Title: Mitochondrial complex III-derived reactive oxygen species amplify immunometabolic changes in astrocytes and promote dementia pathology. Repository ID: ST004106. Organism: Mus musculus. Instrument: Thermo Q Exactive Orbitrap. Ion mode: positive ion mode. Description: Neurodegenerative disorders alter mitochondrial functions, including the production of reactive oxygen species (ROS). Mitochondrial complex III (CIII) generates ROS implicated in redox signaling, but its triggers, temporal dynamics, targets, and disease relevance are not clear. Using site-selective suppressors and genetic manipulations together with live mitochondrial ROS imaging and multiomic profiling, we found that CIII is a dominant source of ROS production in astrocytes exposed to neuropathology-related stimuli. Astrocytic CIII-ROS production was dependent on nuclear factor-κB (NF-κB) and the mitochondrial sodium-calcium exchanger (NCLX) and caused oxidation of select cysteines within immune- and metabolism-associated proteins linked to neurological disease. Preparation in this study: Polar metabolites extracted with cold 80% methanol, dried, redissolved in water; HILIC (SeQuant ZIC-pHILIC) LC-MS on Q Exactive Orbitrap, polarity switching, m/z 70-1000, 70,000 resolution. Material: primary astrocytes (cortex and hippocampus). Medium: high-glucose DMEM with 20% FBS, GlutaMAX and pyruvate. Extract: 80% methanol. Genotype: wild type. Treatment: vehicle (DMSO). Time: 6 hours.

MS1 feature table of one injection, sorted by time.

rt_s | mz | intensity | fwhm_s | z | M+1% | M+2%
732 | 616.045 | 1.0e5 | 10 | - | - | -
732 | 304.161 | 4.8e4 | 13 | - | - | -
732 | 241.154 | 4.6e4 | 40 | - | - | -
732 | 789.618 | 3.9e4 | 15 | - | - | -
734 | 819.123 | 3.9e5 | 10 | 1 | 28 | -
734 | 263.123 | 3.7e5 | 9 | - | - | -
734 | 183.061 | 3.7e5 | 88 | - | - | -
734 | 291.155 | 2.2e5 | 10 | - | - | -
734 | 271.035 | 1.6e5 | 9 | - | - | -
734 | 112.050 | 1.3e5 | 23 | - | - | -
734 | 314.084 | 7.1e4 | 13 | - | - | -
734 | 142.035 | 6.6e4 | 24 | - | - | -
735 | 208.075 | 3.3e5 | 94 | - | - | -
735 | 405.009 | 2.6e5 | 15 | - | - | -
735 | 841.103 | 1.5e5 | 9 | - | - | -
735 | 637.136 | 6.0e4 | 11 | - | - | -
735 | 294.022 | 6.0e4 | 5 | - | - | -
735 | 404.023 | 5.2e4 | 16 | - | - | -
735 | 385.127 | 4.8e4 | 14 | - | - | -
735 | 380.166 | 4.8e4 | 10 | - | - | -
735 | 306.118 | 4.5e4 | 7 | - | - | -
735 | 308.109 | 3.9e4 | 6 | - | - | -
736 | 630.070 | 4.6e5 | 9 | 1 | 21 | -
736 | 381.150 | 1.6e5 | 9 | - | - | -
736 | 306.075 | 7.4e4 | 23 | - | - | -
736 | 288.064 | 6.3e4 | 6 | - | - | -
736 | 469.105 | 5.3e4 | 14 | - | - | -
736 | 125.090 | 4.0e4 | 10 | - | - | -
737 | 422.035 | 3.6e5 | 15 | - | - | -
737 | 411.160 | 2.7e5 | 14 | 1 | 17 | -
737 | 203.048 | 2.3e5 | 9 | - | - | -
737 | 293.097 | 2.0e5 | 6 | - | - | -
737 | 429.966 | 1.0e5 | 5 | - | - | -
737 | 749.106 | 9.3e4 | 11 | - | - | -
737 | 166.107 | 7.3e4 | 269 | - | - | -
737 | 296.097 | 5.2e4 | 15 | - | - | -
737 | 164.143 | 4.2e4 | 35 | - | - | -
738 | 338.076 | 3.3e5 | 11 | 1 | 10 | -
738 | 221.076 | 2.2e5 | 10 | - | - | -
738 | 262.038 | 1.3e5 | 13 | - | - | -
738 | 253.008 | 7.0e4 | 12 | - | - | -
738 | 118.082 | 6.5e4 | 76 | - | - | -
738 | 172.116 | 4.8e4 | 374 | - | - | -
738 | 185.165 | 4.5e4 | 366 | - | - | -
740 | 335.073 | 4.6e5 | 10 | - | - | -
740 | 706.064 | 3.6e5 | 8 | 1 | 21 | -
740 | 171.005 | 2.6e5 | 7 | - | - | -
740 | 244.033 | 2.1e5 | 33 | - | - | -
740 | 127.039 | 1.5e5 | 13 | - | - | -
740 | 529.919 | 1.1e5 | 6 | - | - | -
740 | 248.052 | 1.1e5 | 18 | - | - | -
740 | 450.018 | 1.0e5 | 23 | - | - | -
740 | 188.032 | 9.9e4 | 4 | - | - | -
740 | 248.087 | 7.5e4 | 11 | - | - | -
740 | 457.926 | 7.1e4 | 7 | - | - | -
740 | 150.079 | 6.6e4 | 11 | - | - | -
740 | 184.048 | 6.1e4 | 8 | - | - | -
740 | 210.133 | 6.1e4 | 50 | - | - | -
740 | 205.004 | 5.9e4 | 34 | - | - | -
740 | 304.079 | 5.9e4 | 12 | - | - | -
740 | 120.056 | 5.7e4 | 255 | - | - | -
740 | 325.042 | 4.9e4 | 19 | - | - | -
740 | 135.048 | 4.7e4 | 29 | - | - | -
740 | 160.060 | 4.4e4 | 68 | - | - | -
741 | 203.006 | 4.3e5 | 40 | - | - | -
741 | 292.102 | 3.7e5 | 8 | - | - | -
741 | 274.092 | 3.6e5 | 8 | - | - | -
741 | 194.032 | 2.7e5 | 6 | - | - | -
741 | 459.902 | 2.7e5 | 8 | - | - | -
741 | 348.070 | 2.7e5 | 10 | - | - | -
741 | 231.026 | 2.6e5 | 12 | - | - | -
741 | 182.081 | 1.6e5 | 19 | - | - | -
741 | 301.984 | 1.5e5 | 25 | - | - | -
741 | 250.047 | 1.4e5 | 12 | - | - | -
741 | 349.054 | 1.4e5 | 13 | - | - | -
741 | 645.959 | 1.1e5 | 7 | - | - | -
741 | 389.131 | 9.3e4 | 13 | - | - | -
741 | 146.045 | 9.0e4 | 24 | - | - | -
741 | 247.047 | 8.4e4 | 36 | - | - | -
741 | 425.044 | 7.7e4 | 8 | - | - | -
741 | 140.070 | 7.5e4 | 13 | - | - | -
741 | 238.092 | 6.0e4 | 63 | - | - | -
741 | 156.065 | 5.1e4 | 27 | - | - | -
741 | 379.936 | 4.4e4 | 7 | - | - | -
741 | 230.042 | 3.8e4 | 18 | - | - | -
742 | 447.067 | 4.0e5 | 14 | 1 | 15 | -
742 | 222.001 | 1.9e5 | 31 | - | - | -
742 | 178.071 | 1.4e5 | 30 | - | - | -
742 | 613.158 | 8.8e4 | 8 | - | - | -
742 | 284.079 | 7.1e4 | 24 | - | - | -
742 | 335.063 | 6.1e4 | 10 | - | - | -
742 | 156.042 | 6.1e4 | 12 | - | - | -
742 | 444.031 | 5.7e4 | 7 | - | - | -
742 | 271.105 | 5.7e4 | 11 | - | - | -
742 | 508.003 | 5.6e4 | 16 | - | - | -
742 | 202.071 | 5.3e4 | 22 | - | - | -
742 | 285.121 | 4.6e4 | 21 | - | - | -
742 | 686.844 | 4.1e4 | 12 | - | - | -
743 | 353.920 | 3.6e5 | 31 | - | - | -
743 | 507.917 | 1.6e5 | 16 | - | - | -
743 | 302.980 | 1.4e5 | 22 | - | - | -
743 | 490.891 | 1.1e5 | 16 | - | - | -
743 | 259.956 | 1.1e5 | 24 | - | - | -
743 | 265.025 | 9.9e4 | 39 | - | - | -
743 | 637.826 | 8.6e4 | 29 | - | - | -
743 | 97.028 | 8.5e4 | 20 | - | - | -
743 | 221.017 | 8.2e4 | 36 | - | - | -
743 | 454.816 | 7.6e4 | 43 | - | - | -
743 | 266.966 | 6.0e4 | 14 | - | - | -
743 | 228.232 | 4.8e4 | 76 | - | - | -
743 | 498.877 | 4.1e4 | 22 | - | - | -
743 | 534.829 | 3.9e4 | 7 | - | - | -
744 | 316.906 | 2.2e5 | 20 | - | - | -
744 | 311.964 | 1.7e5 | 16 | - | - | -
744 | 658.740 | 1.5e5 | 30 | - | - | -
744 | 620.799 | 1.5e5 | 27 | - | - | -
744 | 213.987 | 1.4e5 | 17 | - | - | -
744 | 341.003 | 1.4e5 | 11 | - | - | -
744 | 322.992 | 1.4e5 | 16 | - | - | -
744 | 512.860 | 9.2e4 | 33 | - | - | -
744 | 181.037 | 5.8e4 | 13 | - | - | -
744 | 320.934 | 5.0e4 | 22 | - | - | -
744 | 319.978 | 4.2e4 | 27 | - | - | -
746 | 392.914 | 2.2e5 | 16 | - | - | -
746 | 636.758 | 1.0e5 | 20 | - | - | -
746 | 396.860 | 9.4e4 | 28 | - | - | -
746 | 277.967 | 6.1e4 | 25 | - | - | -
746 | 218.929 | 5.7e4 | 18 | - | - | -
746 | 204.007 | 5.1e4 | 40 | - | - | -
746 | 334.917 | 4.8e4 | 23 | - | - | -
746 | 122.027 | 4.6e4 | 30 | - | - | -
746 | 187.000 | 4.2e4 | 10 | - | - | -
746 | 222.957 | 4.1e4 | 16 | - | - | -
747 | 191.066 | 4.2e5 | 19 | 1 | 10 | -
747 | 233.059 | 2.4e5 | 17 | - | - | -
747 | 192.039 | 1.8e5 | 11 | - | - | -
747 | 556.793 | 1.8e5 | 28 | - | - | -
747 | 634.782 | 1.8e5 | 35 | - | - | -
747 | 395.876 | 1.5e5 | 22 | - | - | -
747 | 536.806 | 9.5e4 | 23 | - | - | -
747 | 493.853 | 6.7e4 | 33 | - | - | -
747 | 136.076 | 6.7e4 | 292 | - | - | -
747 | 120.966 | 5.4e4 | 39 | - | - | -
747 | 338.890 | 5.3e4 | 29 | - | - | -
747 | 245.059 | 4.8e4 | 34 | - | - | -
747 | 300.084 | 4.2e4 | 12 | - | - | -
748 | 399.904 | 2.5e5 | 24 | - | - | -
748 | 573.819 | 2.3e5 | 29 | - | - | -
748 | 100.021 | 2.1e5 | 16 | - | - | -
748 | 294.937 | 2.0e5 | 17 | - | - | -
748 | 193.032 | 2.0e5 | 16 | - | - | -
748 | 409.941 | 1.4e5 | 18 | - | - | -
748 | 264.028 | 1.1e5 | 34 | - | - | -
748 | 703.871 | 7.4e4 | 17 | - | - | -
748 | 475.843 | 6.0e4 | 18 | - | - | -
748 | 205.154 | 4.6e4 | 19 | - | - | -
748 | 194.048 | 4.4e4 | 14 | - | - | -
748 | 435.891 | 4.1e4 | 20 | - | - | -
749 | 476.826 | 1.6e5 | 27 | - | - | -
749 | 110.060 | 1.4e5 | 51 | - | - | -
749 | 418.856 | 1.1e5 | 23 | - | - | -
749 | 605.894 | 1.1e5 | 16 | - | - | -
749 | 588.868 | 8.1e4 | 16 | - | - | -
749 | 801.847 | 7.4e4 | 16 | - | - | -
749 | 102.037 | 5.8e4 | 14 | - | - | -
749 | 175.006 | 5.3e4 | 11 | - | - | -
749 | 409.955 | 5.2e4 | 13 | - | - | -
749 | 435.883 | 4.3e4 | 27 | - | - | -
749 | 629.840 | 4.3e4 | 33 | - | - | -
750 | 653.785 | 2.6e5 | 23 | - | - | -
750 | 124.039 | 2.2e5 | 418 | - | - | -
750 | 150.040 | 1.2e5 | 18 | - | - | -
750 | 213.015 | 9.9e4 | 19 | - | - | -
750 | 318.883 | 6.3e4 | 22 | - | - | -
750 | 811.728 | 4.8e4 | 28 | - | - | -
750 | 854.681 | 4.2e4 | 25 | - | - | -
752 | 155.010 | 2.3e5 | 24 | - | - | -
752 | 417.926 | 7.1e4 | 25 | - | - | -
752 | 252.053 | 6.7e4 | 22 | - | - | -
752 | 202.107 | 5.3e4 | 120 | - | - | -
752 | 794.702 | 5.2e4 | 20 | - | - | -
752 | 635.783 | 4.0e4 | 34 | - | - | -
753 | 514.837 | 1.3e5 | 28 | - | - | -
753 | 256.927 | 1.0e5 | 24 | - | - | -
753 | 337.893 | 7.4e4 | 24 | - | - | -
753 | 205.118 | 5.7e4 | 12 | - | - | -
753 | 196.036 | 5.7e4 | 23 | - | - | -
753 | 188.092 | 5.0e4 | 122 | - | - | -
753 | 172.037 | 4.4e4 | 23 | - | - | -
753 | 315.049 | 4.1e4 | 19 | - | - | -
753 | 274.023 | 4.1e4 | 17 | - | - | -
754 | 242.642 | 1.7e5 | 18 | 2 | 21 | -
754 | 181.014 | 8.6e4 | 49 | - | - | -
754 | 172.152 | 7.2e4 | 171 | - | - | -
754 | 200.031 | 6.9e4 | 13 | - | - | -
755 | 154.049 | 3.8e4 | 49 | - | - | -
756 | 520.846 | 6.5e4 | 41 | - | - | -
756 | 284.052 | 4.3e4 | 18 | - | - | -
758 | 260.053 | 2.5e5 | 15 | - | - | -
758 | 145.049 | 1.8e5 | 16 | - | - | -
758 | 139.988 | 7.1e4 | 46 | - | - | -
759 | 220.081 | 8.4e4 | 19 | - | - | -
759 | 382.959 | 4.8e4 | 17 | - | - | -
759 | 224.031 | 4.4e4 | 11 | - | - | -
760 | 278.063 | 1.8e5 | 21 | - | - | -
760 | 531.863 | 1.1e5 | 35 | - | - | -
760 | 578.774 | 9.8e4 | 40 | - | - | -
760 | 109.028 | 9.4e4 | 15 | - | - | -
761 | 654.767 | 1.1e5 | 41 | - | - | -
761 | 993.304 | 9.1e4 | 39 | - | - | -
761 | 207.005 | 8.7e4 | 13 | - | - | -
761 | 218.943 | 7.1e4 | 38 | - | - | -
761 | 480.936 | 4.7e4 | 18 | - | - | -
764 | 175.144 | 3.9e5 | 21 | 1 | 9 | -
764 | 562.154 | 1.4e5 | 16 | - | - | -
764 | 993.706 | 1.2e5 | 33 | - | - | -
764 | 323.078 | 5.8e4 | 28 | - | - | -
764 | 225.015 | 5.0e4 | 17 | - | - | -
764 | 539.836 | 4.5e4 | 37 | - | - | -
765 | 306.118 | 1.2e5 | 12 | - | - | -
765 | 478.959 | 5.4e4 | 22 | - | - | -
765 | 993.104 | 4.4e4 | 37 | - | - | -
766 | 540.833 | 1.4e5 | 44 | - | - | -
766 | 313.111 | 9.5e4 | 12 | - | - | -
766 | 642.781 | 4.9e4 | 38 | - | - | -
766 | 706.982 | 3.8e4 | 11 | - | - | -
767 | 261.036 | 4.3e5 | 18 | - | - | -
767 | 262.139 | 5.0e4 | 20 | - | - | -
767 | 118.082 | 4.6e4 | 11 | - | - | -
767 | 994.307 | 4.4e4 | 17 | - | - | -
769 | 243.074 | 4.9e5 | 23 | 1 | 7 | -
769 | 283.018 | 2.5e5 | 21 | - | - | -
769 | 993.505 | 1.3e5 | 30 | - | - | -
769 | 290.145 | 6.0e4 | 15 | - | - | -
770 | 656.765 | 9.0e4 | 35 | - | - | -
770 | 709.934 | 4.7e4 | 17 | - | - | -
771 | 367.134 | 1.1e5 | 16 | - | - | -
771 | 557.860 | 4.4e4 | 32 | - | - | -
772 | 993.906 | 9.1e4 | 28 | - | - | -
772 | 250.038 | 7.9e4 | 21 | - | - | -
772 | 237.015 | 5.5e4 | 12 | - | - | -
774 | 994.107 | 5.3e4 | 44 | - | - | -
774 | 437.866 | 5.3e4 | 27 | - | - | -
774 | 158.922 | 5.2e4 | 28 | - | - | -
775 | 142.948 | 3.4e5 | 26 | - | - | -
775 | 273.036 | 3.0e5 | 16 | 1 | 8 | -
775 | 456.840 | 1.2e5 | 48 | 1 | 19 | -
775 | 313.029 | 1.1e5 | 15 | - | - | -
775 | 380.111 | 7.6e4 | 14 | - | - | -
775 | 219.005 | 6.3e4 | 15 | - | - | -
775 | 265.056 | 6.0e4 | 20 | - | - | -
775 | 498.808 | 5.9e4 | 23 | - | - | -
775 | 562.816 | 5.5e4 | 23 | - | - | -
775 | 410.122 | 4.4e4 | 11 | - | - | -
775 | 536.821 | 4.1e4 | 23 | - | - | -
776 | 240.924 | 1.8e5 | 23 | - | - | -
776 | 554.817 | 9.5e4 | 46 | - | - | -
776 | 262.906 | 8.0e4 | 20 | - | - | -
776 | 534.827 | 6.8e4 | 25 | - | - | -
776 | 303.047 | 5.6e4 | 32 | - | - | -
777 | 460.823 | 2.1e5 | 27 | - | - | -
777 | 183.974 | 1.1e5 | 26 | - | - | -
777 | 416.871 | 9.8e4 | 22 | - | - | -
777 | 291.047 | 9.6e4 | 15 | - | - | -
777 | 394.091 | 4.9e4 | 11 | - | - | -
779 | 436.865 | 4.4e5 | 25 | - | - | -
779 | 427.095 | 2.3e5 | 12 | 1 | 15 | -
779 | 503.891 | 7.0e4 | 10 | - | - | -
779 | 338.901 | 6.0e4 | 23 | - | - | -
779 | 477.879 | 5.1e4 | 31 | - | - | -
779 | 234.077 | 4.1e4 | 25 | - | - | -
780 | 204.086 | 3.7e5 | 6 | - | - | -
780 | 249.108 | 3.1e5 | 6 | - | - | -
780 | 358.875 | 1.9e5 | 31 | - | - | -
780 | 379.915 | 1.9e5 | 26 | - | - | -
780 | 88.039 | 1.6e5 | 11 | - | - | -
780 | 306.129 | 1.1e5 | 9 | - | - | -
780 | 419.176 | 1.1e5 | 16 | - | - | -
780 | 330.072 | 9.9e4 | 17 | - | - | -
780 | 259.113 | 8.4e4 | 6 | - | - | -
780 | 458.848 | 8.4e4 | 17 | - | - | -
780 | 332.094 | 6.0e4 | 11 | - | - | -
780 | 380.857 | 5.7e4 | 17 | - | - | -
780 | 501.916 | 5.3e4 | 10 | - | - | -
780 | 274.092 | 5.2e4 | 15 | - | - | -
780 | 525.874 | 5.0e4 | 9 | - | - | -
780 | 276.119 | 5.0e4 | 28 | - | - | -
780 | 438.864 | 4.5e4 | 25 | - | - | -
780 | 220.118 | 4.3e4 | 44 | - | - | -
781 | 292.102 | 3.4e5 | 14 | 1 | 12 | -
781 | 207.998 | 3.0e5 | 11 | - | - | -
781 | 403.939 | 5.2e4 | 11 | - | - | -
782 | 118.083 | 4.5e4 | 7 | - | - | -
784 | 296.097 | 4.0e5 | 14 | 1 | 12 | -
784 | 272.052 | 6.8e4 | 12 | - | - | -
785 | 198.027 | 2.9e5 | 11 | - | - | -
785 | 278.087 | 5.3e4 | 14 | - | - | -
787 | 353.118 | 1.5e5 | 15 | - | - | -
787 | 210.100 | 9.9e4 | 50 | - | - | -
787 | 296.001 | 9.8e4 | 12 | - | - | -
787 | 258.046 | 5.8e4 | 13 | - | - | -
787 | 118.082 | 5.6e4 | 33 | - | - | -
787 | 408.106 | 5.2e4 | 15 | - | - | -
787 | 943.860 | 5.2e4 | 12 | - | - | -
788 | 747.907 | 2.5e5 | 31 | 1 | 30 | 22
788 | 823.901 | 2.1e5 | 22 | 1 | 24 | 23
788 | 845.871 | 1.1e5 | 31 | 1 | 39 | 41
788 | 239.051 | 6.5e4 | 12 | - | - | -
788 | 199.180 | 6.1e4 | 145 | - | - | -
790 | 810.599 | 6.9e4 | 26 | 1 | 51 | -
790 | 663.993 | 5.9e4 | 10 | - | - | -
790 | 80.657 | 4.2e4 | 21 | - | - | -
790 | 208.081 | 3.9e4 | 138 | - | - | -
791 | 224.088 | 9.6e4 | 273 | - | - | -
791 | 605.979 | 7.4e4 | 20 | - | - | -
791 | 921.879 | 5.8e4 | 16 | - | - | -
792 | 301.152 | 1.4e5 | 13 | - | - | -
792 | 470.143 | 7.5e4 | 22 | - | - | -
792 | 392.287 | 6.0e4 | 335 | - | - | -
792 | 703.573 | 4.7e4 | 27 | - | - | -
792 | 709.791 | 3.9e4 | 20 | - | - | -
793 | 183.061 | 4.9e5 | 270 | 1 | 6 | 17
793 | 760.583 | 2.6e5 | 27 | - | - | -
793 | 326.108 | 1.8e5 | 12 | - | - | -
793 | 366.096 | 8.2e4 | 12 | - | - | -
793 | 333.057 | 7.3e4 | 22 | - | - | -
793 | 209.078 | 3.8e4 | 72 | - | - | -
795 | 589.992 | 3.5e5 | 13 | 1 | 27 | 14
795 | 525.029 | 3.2e5 | 16 | 1 | 11 | -
795 | 631.019 | 2.7e5 | 13 | 1 | 27 | 16
795 | 589.008 | 2.2e5 | 13 | - | - | -
795 | 551.953 | 1.7e5 | 18 | - | - | -
795 | 348.070 | 1.3e5 | 16 | - | - | -
795 | 608.003 | 1.2e5 | 13 | 1 | 33 | -
795 | 734.568 | 9.6e4 | 31 | 1 | 51 | -
795 | 262.050 | 8.2e4 | 20 | - | - | -
795 | 709.934 | 8.1e4 | 12 | - | - | -
795 | 351.068 | 5.6e4 | 22 | - | - | -
795 | 644.975 | 5.2e4 | 17 | - | - | -
795 | 762.592 | 4.9e4 | 28 | - | - | -
795 | 97.027 | 4.4e4 | 11 | - | - | -
796 | 567.062 | 2.2e5 | 16 | 1 | 19 | -
796 | 318.129 | 8.5e4 | 28 | - | - | -
796 | 398.068 | 8.2e4 | 11 | - | - | -
796 | 710.077 | 6.0e4 | 16 | - | - | -
796 | 291.118 | 5.9e4 | 12 | - | - | -
796 | 333.086 | 5.9e4 | 87 | - | - | -
796 | 813.682 | 5.6e4 | 25 | 1 | 41 | -
796 | 710.220 | 4.8e4 | 16 | - | - | -
796 | 690.944 | 4.5e4 | 17 | - | - | -
796 | 645.956 | 4.3e4 | 11 | - | - | -
796 | 732.553 | 4.0e4 | 37 | - | - | -
797 | 668.974 | 8.6e4 | 17 | - | - | -
797 | 665.038 | 6.7e4 | 21 | - | - | -
797 | 768.031 | 4.4e4 | 11 | - | - | -
798 | 208.075 | 3.4e5 | 277 | - | - | -
798 | 207.078 | 2.4e5 | 273 | - | - | -
798 | 649.930 | 1.2e5 | 27 | 1 | 27 | 19
798 | 270.148 | 5.8e4 | 18 | - | - | -
798 | 552.955 | 5.4e4 | 16 | - | - | -
798 | 912.003 | 5.4e4 | 13 | - | - | -
798 | 786.599 | 5.2e4 | 22 | - | - | -
798 | 788.615 | 5.2e4 | 36 | 1 | 61 | -
798 | 790.001 | 4.7e4 | 13 | - | - | -
798 | 590.047 | 4.4e4 | 20 | - | - | -
798 | 784.983 | 4.0e4 | 21 | - | - | -
798 | 887.977 | 3.9e4 | 12 | - | - | -
799 | 261.037 | 4.2e5 | 16 | - | - | -
799 | 278.063 | 4.1e5 | 13 | 1 | 10 | -
799 | 225.015 | 2.3e5 | 15 | - | - | -
799 | 761.587 | 1.2e5 | 28 | - | - | -
799 | 207.005 | 6.6e4 | 13 | - | - | -
799 | 284.052 | 6.4e4 | 11 | - | - | -
799 | 687.007 | 4.6e4 | 16 | - | - | -
799 | 284.079 | 4.2e4 | 23 | - | - | -
799 | 151.061 | 4.1e4 | 173 | - | - | -
801 | 194.084 | 3.9e5 | 50 | - | - | -
801 | 243.026 | 2.7e5 | 15 | - | - | -
801 | 127.039 | 2.1e5 | 16 | - | - | -
801 | 334.124 | 4.1e4 | 15 | - | - | -
802 | 205.154 | 3.7e5 | 21 | 1 | 9 | -
802 | 589.044 | 2.2e5 | 22 | - | - | -
802 | 283.018 | 1.3e5 | 19 | - | - | -
802 | 176.139 | 8.7e4 | 41 | - | - | -
803 | 309.165 | 1.0e5 | 21 | - | - | -
803 | 204.123 | 4.2e4 | 156 | - | - | -
803 | 178.109 | 4.1e4 | 204 | - | - | -
804 | 255.097 | 5.2e4 | 108 | - | - | -
807 | 744.082 | 2.7e5 | 15 | 1 | 30 | -
808 | 426.991 | 8.3e4 | 16 | - | - | -
809 | 118.082 | 5.7e4 | 48 | - | - | -
809 | 468.005 | 4.8e4 | 15 | - | - | -
811 | 336.894 | 6.7e4 | 19 | - | - | -
812 | 414.884 | 4.6e5 | 23 | 1 | 13 | 8
812 | 416.872 | 6.0e4 | 18 | - | - | -
812 | 645.130 | 5.9e4 | 11 | - | - | -
813 | 436.866 | 2.3e5 | 18 | - | - | -
813 | 380.857 | 8.0e4 | 16 | - | - | -
813 | 438.841 | 5.0e4 | 14 | - | - | -
814 | 358.875 | 7.2e4 | 18 | - | - | -
